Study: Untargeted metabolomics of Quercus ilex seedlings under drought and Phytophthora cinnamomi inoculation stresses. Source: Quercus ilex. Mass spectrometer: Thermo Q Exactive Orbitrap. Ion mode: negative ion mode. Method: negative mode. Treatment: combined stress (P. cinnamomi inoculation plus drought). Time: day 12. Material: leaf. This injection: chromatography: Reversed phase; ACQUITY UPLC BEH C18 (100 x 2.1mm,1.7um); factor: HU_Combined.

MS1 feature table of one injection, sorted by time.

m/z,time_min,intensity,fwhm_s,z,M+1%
541.2502,6.64,1.1e6,4,-,-
549.2550,6.65,1.2e6,4,-,-
513.1970,6.65,1.2e6,3,1,26
557.0909,6.65,1.1e6,3,1,35
567.1140,6.65,3.0e6,3,1,31
551.2708,6.65,1.5e6,4,1,25
521.2236,6.65,1.1e6,3,1,29
433.2080,6.65,1.1e6,3,1,27
531.2234,6.65,9.8e5,3,1,37
603.0965,6.65,9.5e5,3,1,33
577.2505,6.65,9.1e5,9,1,35
543.1715,6.65,8.9e5,3,1,29
505.2083,6.66,2.2e6,3,1,28
601.2132,6.66,1.8e6,3,1,32
338.1972,6.66,9.0e5,3,1,18
457.1715,6.66,7.8e5,3,-,-
511.1448,6.66,8.1e5,3,1,33
113.9887,6.67,7.4e6,2,-,-
112.9823,6.67,2.4e6,6,-,-
539.2340,6.67,1.8e6,3,1,29
639.1355,6.67,9.0e5,3,1,33
221.0794,6.68,8.2e6,3,1,11
393.1765,6.68,4.3e6,3,1,22
461.1641,6.68,2.8e6,4,-,-
565.2497,6.68,1.8e6,4,1,27
245.1393,6.68,1.8e6,3,1,13
589.2499,6.68,1.7e6,3,-,-
319.0561,6.68,1.4e6,3,-,-
445.1484,6.68,1.0e6,6,1,25
297.0742,6.68,2.3e6,3,1,10
475.1797,6.68,1.5e6,3,1,28
407.1921,6.68,1.2e6,3,1,24
157.0868,6.69,7.6e6,3,1,8
263.1287,6.69,3.6e6,3,1,19
289.0665,6.69,1.7e6,3,1,12
627.1353,6.69,1.1e6,3,1,35
213.1131,6.69,8.4e5,3,-,-
565.1534,6.69,8.2e5,3,1,31
265.1056,6.69,3.6e6,3,1,15
341.1003,6.69,1.8e6,3,1,11
569.2231,6.69,1.3e6,4,1,33
535.2026,6.69,8.0e5,3,1,33
422.2840,6.69,7.9e5,6,-,-
547.2393,6.70,2.0e6,3,1,28
415.1585,6.71,1.6e6,4,1,23
101.9337,6.71,1.5e6,15,-,-
130.9440,6.72,6.5e6,11,-,-
115.9205,6.72,2.4e6,15,-,-
577.2862,6.72,5.6e6,3,1,29
509.2233,6.72,3.2e6,4,1,27
445.2442,6.72,2.9e6,3,1,27
212.9107,6.72,1.3e6,15,-,-
645.2737,6.72,1.1e6,3,1,37
551.2340,6.72,1.0e6,3,1,25
597.1249,6.72,9.7e5,3,1,33
503.1767,6.72,8.5e5,3,-,-
266.9188,6.72,8.0e5,12,-,-
513.2310,6.72,7.9e5,3,1,31
495.1622,6.73,2.1e6,3,1,23
131.9442,6.73,9.0e5,13,-,-
467.2132,6.73,8.4e5,8,-,-
431.1921,6.73,4.6e6,3,1,22
384.9350,6.73,4.3e6,15,1,7
585.2341,6.73,3.1e6,3,1,37
569.1639,6.73,1.1e6,3,1,31
520.9095,6.73,8.6e5,3,-,-
585.1800,6.74,3.6e6,3,1,29
463.2185,6.74,2.6e6,5,1,26
523.2181,6.74,1.8e6,3,1,30
471.1867,6.74,1.0e6,3,1,17
581.1870,6.74,9.5e5,3,1,32
553.2283,6.74,9.3e5,3,1,33
387.0696,6.74,8.1e5,2,-,-
557.1866,6.74,7.6e5,3,-,-
113.9887,6.74,7.6e6,5,-,-
535.2391,6.74,2.5e6,3,1,28
197.0818,6.74,9.1e5,4,-,-
563.2112,6.74,8.3e5,2,1,40
643.2394,6.75,2.0e6,3,1,36
225.1131,6.75,1.2e6,3,-,-
461.2391,6.75,1.0e6,5,1,22
92.9554,6.75,2.3e6,1,-,-
471.1661,6.75,8.5e5,3,1,31
579.2268,6.76,5.1e6,4,1,27
423.2963,6.76,4.9e6,4,1,25
112.9817,6.76,2.3e6,4,-,-
387.1658,6.76,1.7e6,4,1,24
523.2393,6.76,1.2e6,4,1,30
531.2059,6.76,1.2e6,4,1,34
491.1745,6.76,9.7e5,5,1,28
461.1640,6.76,7.6e6,3,1,21
491.2838,6.76,6.8e6,3,1,23
92.9573,6.76,6.0e6,2,-,-
393.1765,6.76,3.0e6,3,1,19
888.5580,6.77,7.8e6,3,1,45
826.5578,6.77,7.6e6,4,1,54
92.9568,6.77,6.3e6,3,-,-
445.1690,6.77,4.8e6,3,1,20
317.1602,6.77,2.5e6,4,1,17
93.0687,6.77,2.2e6,3,-,-
93.0669,6.77,1.7e6,3,-,-
790.5774,6.77,1.5e6,3,1,64
549.2170,6.77,1.3e6,4,1,25
509.1658,6.77,8.7e5,3,1,33
377.1814,6.77,5.1e6,6,1,20
908.5169,6.77,2.4e6,4,1,66
972.5613,6.77,8.4e5,4,1,78
481.2289,6.78,2.2e6,5,1,24
853.5767,6.78,2.1e6,4,1,46
78.9590,6.78,1.5e6,1,-,-
92.9558,6.78,4.1e6,4,-,-
293.0490,6.78,2.1e6,6,1,10
511.2184,6.78,8.2e5,3,1,26
922.5327,6.79,3.7e6,5,1,59
549.2549,6.79,3.6e6,7,1,27
589.2482,6.79,1.6e6,3,1,31
495.1872,6.79,7.9e5,3,1,32
902.5643,6.79,7.8e5,4,-,-
152.9780,6.80,2.0e6,53,-,-
501.1767,6.80,1.2e6,3,1,30
489.1038,6.81,1.1e6,4,1,28
613.2288,6.81,2.0e6,3,1,38
581.3166,6.81,1.4e6,3,1,29
593.2447,6.81,1.3e6,4,1,33
497.1665,6.82,3.5e6,3,1,28
467.3235,6.82,9.9e5,3,1,18
113.9887,6.82,7.6e6,2,-,-
130.9440,6.82,5.0e6,2,-,-
477.2341,6.83,2.5e6,3,1,22
585.2344,6.83,1.1e6,3,1,38
505.2288,6.83,1.4e6,4,1,27
551.1766,6.83,1.1e6,3,1,34
475.2185,6.83,8.9e5,4,1,23
431.1921,6.84,5.9e6,6,1,24
241.1081,6.84,1.7e6,4,1,13
587.2501,6.84,1.5e6,3,1,37
493.2082,6.84,1.1e6,3,1,28
569.2598,6.85,1.3e6,3,1,32
641.2814,6.85,1.1e6,3,1,33
557.2598,6.85,9.4e5,6,1,30
130.9440,6.85,7.4e6,9,-,-
421.2806,6.85,3.8e6,4,1,22
489.2681,6.85,3.2e6,5,1,26
395.1473,6.85,8.4e5,3,1,23
214.1448,6.86,1.4e6,3,-,-
567.1696,6.86,1.4e6,4,1,31
181.0869,6.86,8.3e5,3,-,-
509.2235,6.86,4.3e6,4,1,27
113.9887,6.87,7.8e6,3,-,-
583.2183,6.87,1.8e6,3,1,37
577.2111,6.87,8.3e5,5,1,33
387.1659,6.87,1.3e6,4,1,21
377.2904,6.87,1.2e6,3,1,26
559.2391,6.87,8.5e5,3,1,33
78.9590,6.88,2.5e6,32,-,-
419.1922,6.88,1.8e6,3,1,22
495.1641,6.88,1.0e6,3,1,23
573.1797,6.88,5.4e6,4,1,25
553.2288,6.88,2.4e6,3,1,35
557.1637,6.88,2.0e6,3,1,22
577.2862,6.88,1.9e6,8,1,27
241.1445,6.88,1.6e6,3,1,15
379.2699,6.88,1.3e6,3,1,24
513.1604,6.88,9.3e5,3,1,24
583.2389,6.89,1.0e6,3,1,29
610.1277,6.90,1.0e6,3,-,-
585.2548,6.90,2.5e6,3,1,31
477.2340,6.91,2.5e6,3,1,27
595.2390,6.91,1.1e6,3,1,29
495.2447,6.91,1.0e6,4,-,-
445.2442,6.92,7.2e6,3,1,24
609.1246,6.92,3.1e6,3,-,-
481.2079,6.92,2.7e6,3,1,26
491.2135,6.92,2.2e6,4,1,26
495.1870,6.92,1.6e6,3,-,-
513.2311,6.92,1.4e6,3,1,34
159.1025,6.92,9.5e5,3,-,-
595.2011,6.92,7.7e5,3,1,41
495.1505,6.92,5.3e6,3,1,25
585.2183,6.92,2.3e6,3,1,33
473.1641,6.92,1.2e6,3,1,22
571.2390,6.92,1.1e6,3,1,30
489.1038,6.93,3.2e6,3,1,28
266.9188,6.93,9.1e5,9,-,-
445.1691,6.93,1.6e6,4,-,-
403.1396,6.94,8.6e5,3,1,28
551.2130,6.94,9.7e5,3,1,36
505.1722,6.94,7.9e5,3,1,26
440.3126,6.94,7.6e5,3,1,34
523.2183,6.95,2.9e6,3,1,32
443.1322,6.96,3.2e6,3,1,23
329.1392,6.96,2.6e6,3,1,23
551.2711,6.96,1.6e6,3,1,26
437.2025,6.96,9.6e5,3,1,27
533.2003,6.96,9.3e5,3,1,25
461.2392,6.97,1.8e6,3,1,25
509.2420,6.97,1.2e6,9,1,34
589.2483,6.97,1.1e6,5,1,33
483.1868,6.97,1.1e6,3,1,23
511.2180,6.97,1.0e6,3,1,25
